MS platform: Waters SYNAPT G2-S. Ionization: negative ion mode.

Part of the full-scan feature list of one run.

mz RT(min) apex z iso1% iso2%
738.798 7.24 1.4e2 - - -
502.900 7.26 4.1e2 - - -
456.893 7.26 3.1e2 - - -
192.929 7.26 2.1e2 - - -
275.169 7.26 1.9e2 - - -
728.846 7.26 1.8e2 - - -
232.915 7.27 3.7e2 - - -
260.916 7.27 2.9e2 - - -
155.947 7.27 1.9e2 - - -
320.924 7.27 1.8e2 - - -
324.896 7.27 1.7e2 - - -
586.860 7.29 4.2e2 - - -
86.977 7.29 3.3e2 - - -
660.856 7.29 2.9e2 - - -
166.924 7.29 2.8e2 - - -
466.853 7.29 2.8e2 - - -
385.938 7.29 2.5e2 - - -
392.885 7.29 2.4e2 - - -
444.861 7.29 2.3e2 - - -
232.059 7.29 1.7e2 - - -
290.949 7.31 4.5e2 - - -
351.251 7.31 4.5e2 - - -
209.079 7.31 3.5e2 - - -
317.951 7.31 3.5e2 - - -
272.885 7.31 2.3e2 - - -
238.871 7.31 1.6e2 - - -
366.929 7.32 4.4e2 - - -
292.892 7.32 3.4e2 - - -
651.251 7.32 2.9e2 - - -
160.893 7.32 2.8e2 - - -
254.928 7.32 2.6e2 - - -
258.914 7.32 2.2e2 - - -
320.887 7.32 2.0e2 - - -
412.860 7.32 1.7e2 - - -
586.854 7.35 5.2e2 - - -
374.905 7.35 5.2e2 - - -
442.892 7.35 4.7e2 - - -
601.229 7.35 2.9e2 - - -
148.900 7.35 2.4e2 - - -
321.857 7.35 1.2e2 - - -
